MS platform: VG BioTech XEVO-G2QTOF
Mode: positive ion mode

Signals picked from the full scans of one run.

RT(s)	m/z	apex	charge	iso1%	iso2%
16	97.966	2.8e1	-	-	-
58	382.093	1.3e2	-	-	-
59	84.040	2.5e1	-	-	-
59	381.080	1.1e3	-	-	-
66	179.049	7.6e1	-	-	-
67	308.097	5.9e1	-	-	-
73	144.099	6.5e1	-	-	-
74	144.107	6.5e1	-	-	-
77	128.109	1.3e2	-	-	-
77	70.065	2.9e2	-	-	-
77	128.106	1.3e2	-	-	-
90	93.070	3.8e1	-	-	-
98	93.070	5.9e1	-	-	-
98	143.123	1.3e2	-	-	-
99	111.078	1.9e2	-	-	-
100	93.069	1.1e2	-	-	-
100	142.097	3.9e1	-	-	-
100	143.124	2.0e2	-	-	-
101	67.055	3.7e1	-	-	-
105	124.110	6.2e1	-	-	-
105	142.122	3.0e3	1	9	-
105	111.080	3.9e2	-	-	-
107	93.072	2.3e2	-	-	-
109	121.065	3.4e3	1	8	-
109	103.052	2.4e2	-	-	-
109	93.070	4.4e2	-	-	-
109	91.054	4.2e2	-	-	-
109	103.056	2.6e2	-	-	-
109	77.039	1.5e2	-	-	-
115	140.106	8.5e2	1	9	-
117	84.082	6.4e1	-	-	-
124	152.078	1.6e2	-	-	-
132	135.048	6.0e1	-	-	-
137	120.080	7.1e2	-	-	-
137	166.089	1.9e2	-	-	-
139	133.029	1.6e2	-	-	-
140	133.023	1.4e2	-	-	-
140	165.054	5.5e2	1	13	-
140	197.080	5.2e2	-	-	-
141	137.059	5.7e2	-	-	-
141	198.089	5.5e1	-	-	-
141	91.053	1.3e2	-	-	-
142	79.052	3.7e1	-	-	-
149	163.037	1.3e2	-	-	-
152	132.043	1.7e2	-	-	-
152	132.046	7.4e1	-	-	-
153	160.040	7.8e2	1	9	-
153	206.048	4.4e2	-	-	-
161	117.033	5.7e2	1	7	-
163	163.038	2.4e3	1	4	-
163	135.044	7.8e2	-	-	-
163	89.039	3.9e2	-	-	-
163	145.027	8.0e2	1	9	-
163	77.038	5.3e1	-	-	-
170	135.080	1.2e3	1	6	-
170	105.069	3.0e2	-	-	-
175	627.147	7.0e2	1	49	17
176	85.029	6.2e1	-	-	-
176	303.050	5.0e3	-	-	-
176	465.102	4.4e3	1	27	5
176	773.212	3.4e3	1	39	13
176	611.158	5.3e2	1	22	8
176	305.056	1.4e2	-	-	-
177	628.164	3.0e2	-	-	-
177	129.054	2.1e2	-	-	-
177	127.042	6.7e1	-	-	-
178	467.119	1.1e2	-	-	-
178	775.250	4.8e1	-	-	-
182	760.219	9.3e1	-	-	-
182	147.066	1.5e2	-	-	-
182	289.068	8.9e1	-	-	-
183	450.110	1.2e3	-	-	-
183	85.027	1.6e2	-	-	-
183	71.048	6.9e1	-	-	-
183	288.060	1.0e3	-	-	-
183	596.185	1.1e2	-	-	-
188	145.050	9.2e1	-	-	-
188	287.055	6.7e3	1	20	-
188	595.170	6.8e2	-	-	-
188	129.054	1.9e2	-	-	-
188	85.027	1.3e2	-	-	-
189	449.107	6.0e3	1	24	4
189	757.217	4.5e3	1	40	9
189	611.161	1.9e3	1	32	7
190	596.155	1.6e2	-	-	-
203	606.275	2.9e3	-	-	-
203	624.288	2.4e3	-	-	-
203	422.201	5.6e2	-	-	-
203	283.168	5.2e2	-	-	-
203	589.270	9.8e1	-	-	-
203	167.069	9.4e1	-	-	-
203	147.081	5.6e1	-	-	-
203	161.094	5.3e1	-	-	-
204	404.187	5.2e2	-	-	-
204	588.274	3.4e2	-	-	-
204	171.077	2.2e2	-	-	-
204	209.095	8.2e1	-	-	-
204	186.086	3.1e1	-	-	-
204	302.162	6.5e1	-	-	-
209	95.085	4.6e2	-	-	-
209	189.123	1.0e2	-	-	-
209	85.065	7.0e1	-	-	-
215	235.182	1.3e3	-	-	-
220	145.023	1.4e2	-	-	-
220	89.040	5.3e1	-	-	-
221	145.030	1.7e2	-	-	-
222	117.033	6.5e1	-	-	-
234	611.162	3.7e3	1	28	-
234	465.104	3.2e3	-	-	-
234	129.055	5.4e2	-	-	-
234	147.064	3.3e2	-	-	-
234	71.050	1.9e2	-	-	-
235	85.026	3.4e2	-	-	-
235	449.106	1.9e2	-	-	-
235	615.184	2.6e1	-	-	-
236	303.050	2.0e4	1	19	3
236	85.030	4.3e2	-	-	-
236	145.049	1.3e2	-	-	-
236	466.106	6.3e2	-	-	-
236	613.162	2.1e2	-	-	-
250	451.106	6.1e1	-	-	-
251	127.037	6.9e1	-	-	-
251	287.056	1.5e4	1	16	3
251	288.058	2.5e3	1	21	-
251	71.049	1.1e2	-	-	-
252	449.109	2.1e3	1	20	-
252	595.166	2.0e3	1	38	8
252	85.028	4.2e2	-	-	-
252	129.055	4.1e2	-	-	-
252	147.065	2.3e2	-	-	-
252	97.028	8.2e1	-	-	-
253	145.051	6.4e1	-	-	-
257	177.054	9.1e2	-	-	-
267	177.054	1.3e3	-	-	-
267	787.210	2.9e2	-	-	-
267	935.255	1.7e2	-	-	-
267	625.158	1.0e3	-	-	-
268	287.056	3.8e2	-	-	-
268	339.104	2.0e2	-	-	-
274	606.272	7.1e3	1	35	-
274	624.284	5.7e3	1	42	-
274	438.193	2.2e3	-	-	-
274	421.169	1.2e3	-	-	-
274	299.157	3.4e2	-	-	-
275	125.095	3.4e2	-	-	-
275	402.171	1.9e2	-	-	-
275	440.197	1.6e2	-	-	-
275	300.172	9.0e1	-	-	-
277	265.157	2.9e3	-	-	-
277	169.085	2.2e3	-	-	-
277	263.141	1.1e3	-	-	-
277	123.079	7.6e2	-	-	-
277	415.223	6.0e2	-	-	-
277	149.097	3.0e2	-	-	-
277	125.059	2.9e2	-	-	-
277	237.127	2.3e2	-	-	-
277	170.085	2.3e2	-	-	-
277	172.082	2.0e2	-	-	-
277	610.265	1.9e2	-	-	-
277	287.144	1.1e2	-	-	-
277	289.157	6.8e1	-	-	-
279	171.081	5.3e2	-	-	-
279	147.076	6.8e1	-	-	-
279	369.184	2.6e1	-	-	-
283	122.028	1.5e2	-	-	-
293	211.169	4.0e3	1	15	-
293	193.157	2.2e3	1	16	-
293	135.116	1.8e3	-	-	-
293	459.218	1.5e3	-	-	-
293	175.148	1.2e3	-	-	-
293	119.085	7.3e2	-	-	-
293	151.149	1.4e2	-	-	-
293	123.079	9.2e1	-	-	-
293	95.083	8.0e1	-	-	-
293	107.089	6.2e1	-	-	-
293	107.083	4.9e1	-	-	-
295	176.156	8.4e1	-	-	-
299	123.080	2.0e2	-	-	-
300	169.086	1.1e3	-	-	-
300	439.191	7.3e2	-	-	-
300	122.027	7.2e2	-	-	-
300	171.081	1.3e2	-	-	-
300	281.160	8.6e1	-	-	-
303	217.081	5.1e2	-	-	-
304	251.074	8.1e1	-	-	-
306	737.325	2.7e2	-	-	-
307	738.308	6.3e1	-	-	-
313	554.250	1.0e2	-	-	-
313	469.249	3.6e1	-	-	-
314	591.284	9.3e2	1	29	-
315	170.090	1.0e2	-	-	-
315	122.027	1.3e3	-	-	-
315	404.186	2.9e2	-	-	-
315	266.166	1.5e2	-	-	-
317	263.151	6.0e1	-	-	-
325	169.086	1.4e3	1	16	-
325	467.238	2.1e2	-	-	-
325	486.260	1.7e2	-	-	-
325	548.208	3.7e1	-	-	-
326	529.197	7.2e1	-	-	-
